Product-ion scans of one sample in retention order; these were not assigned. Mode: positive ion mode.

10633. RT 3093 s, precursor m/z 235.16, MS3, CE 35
88.992 3
113.882 8
114.992 4
147.052 6
176.052 8
218.072 100

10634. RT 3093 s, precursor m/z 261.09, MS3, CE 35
146.922 100

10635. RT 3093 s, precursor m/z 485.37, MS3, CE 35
163.919 12
220.142 5
234.827 13
309.428 25
322.420 21
323.215 100
468.564 20
478.985 8

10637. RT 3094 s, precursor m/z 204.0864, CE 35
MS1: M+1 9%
95.958 19
113.953 64
125.975 14
126.881 4
138.022 21
144.023 10
149.983 8
155.941 15
167.956 100
186.040 28

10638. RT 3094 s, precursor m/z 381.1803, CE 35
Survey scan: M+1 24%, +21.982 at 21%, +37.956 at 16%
147.094 5
171.049 1
218.139 7
235.109 100
261.195 16
295.216 1
362.249 1
363.282 4
364.217 2
373.196 2

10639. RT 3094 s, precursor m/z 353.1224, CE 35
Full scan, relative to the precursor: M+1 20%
147.118 4
161.052 71
161.935 100
166.837 3
293.015 10
309.186 5
326.251 5
335.100 13
336.251 19
337.267 6

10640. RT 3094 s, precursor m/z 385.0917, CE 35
195.177 24
259.131 16
276.839 90
295.008 87
296.256 23
306.854 19
310.960 16
325.053 67
348.963 20
367.041 100

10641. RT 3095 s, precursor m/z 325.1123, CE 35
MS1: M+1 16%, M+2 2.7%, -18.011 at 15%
136.978 7
230.036 10
236.200 9
259.821 8
269.305 82
270.102 11
272.023 28
280.119 16
289.986 100
308.348 37

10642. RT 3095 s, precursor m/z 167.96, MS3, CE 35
107.989 8
109.007 3
109.998 100
122.081 14
122.957 5
126.078 74
126.782 2
138.056 35
149.925 98

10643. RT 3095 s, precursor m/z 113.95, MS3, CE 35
95.902 100

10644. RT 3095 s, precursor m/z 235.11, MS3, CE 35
71.990 2
88.929 3
98.179 1
114.064 7
114.944 2
121.975 1
147.000 9
176.090 4
218.135 100

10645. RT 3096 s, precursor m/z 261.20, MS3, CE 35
146.949 100

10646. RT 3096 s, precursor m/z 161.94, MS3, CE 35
133.165 18
134.121 100

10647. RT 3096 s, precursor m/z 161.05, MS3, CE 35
132.997 100

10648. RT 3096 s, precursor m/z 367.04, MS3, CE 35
209.115 8
319.146 3
325.576 8
336.981 20
349.133 100

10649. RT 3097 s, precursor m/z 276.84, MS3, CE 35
247.203 55
259.289 100

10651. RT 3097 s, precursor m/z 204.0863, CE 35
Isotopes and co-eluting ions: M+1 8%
95.866 15
113.980 60
125.964 21
126.841 3
137.898 19
144.000 13
149.912 10
156.029 21
167.917 100
185.965 41

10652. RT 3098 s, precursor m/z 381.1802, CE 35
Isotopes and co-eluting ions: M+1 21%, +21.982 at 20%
146.969 4
217.077 5
218.118 4
235.122 100
261.226 26
290.721 3
363.245 5

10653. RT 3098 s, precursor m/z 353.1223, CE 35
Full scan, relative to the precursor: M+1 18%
160.976 100
162.043 27
184.977 14
249.938 6
251.043 14
270.035 8
295.109 3
308.363 6
318.373 10
336.094 37

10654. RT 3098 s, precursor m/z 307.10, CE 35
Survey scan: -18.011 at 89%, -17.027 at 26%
145.060 61
211.007 18
216.978 14
229.017 12
259.121 12
260.971 14
271.184 24
279.050 19
288.323 15
289.114 100

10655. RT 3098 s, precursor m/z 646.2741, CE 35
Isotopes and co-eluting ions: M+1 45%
452.333 25
453.442 54
465.965 5
467.314 13
470.242 26
471.148 16
479.374 4
484.428 41
485.407 100
629.649 4

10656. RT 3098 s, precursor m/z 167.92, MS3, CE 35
79.811 6
94.100 10
97.918 7
108.083 8
110.051 100
126.107 53
138.086 14
149.976 26

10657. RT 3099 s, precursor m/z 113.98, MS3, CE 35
95.887 100

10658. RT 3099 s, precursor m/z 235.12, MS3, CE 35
114.051 4
115.206 2
122.124 3
146.812 12
176.052 5
218.207 100

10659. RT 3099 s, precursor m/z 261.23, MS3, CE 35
146.965 100

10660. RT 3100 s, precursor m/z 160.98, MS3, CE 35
132.834 100
133.447 11

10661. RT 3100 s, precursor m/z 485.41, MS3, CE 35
220.003 55
234.154 52
235.159 36
249.191 28
308.214 48
309.205 23
322.285 40
323.302 53
467.232 31
468.330 100

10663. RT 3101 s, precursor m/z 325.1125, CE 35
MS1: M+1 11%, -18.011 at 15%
132.942 5
162.803 23
216.808 3
252.818 11
255.247 3
268.076 34
269.121 40
271.039 24
279.166 4
288.867 100

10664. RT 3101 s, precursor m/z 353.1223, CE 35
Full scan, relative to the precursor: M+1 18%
161.050 92
162.068 100
187.001 3
264.251 3
306.128 7
308.922 3
311.904 3
318.959 6
336.368 16
337.187 9

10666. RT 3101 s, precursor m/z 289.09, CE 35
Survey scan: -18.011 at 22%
126.913 72
170.828 9
198.975 35
211.038 14
223.092 8
240.895 14
253.175 30
271.163 100
272.199 12
280.064 14

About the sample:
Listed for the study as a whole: food metagenome, blank sample
Acquired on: LTQ-FT (Thermo Fisher Scientific)
Sample: organism: food metagenome; food: Honey
Data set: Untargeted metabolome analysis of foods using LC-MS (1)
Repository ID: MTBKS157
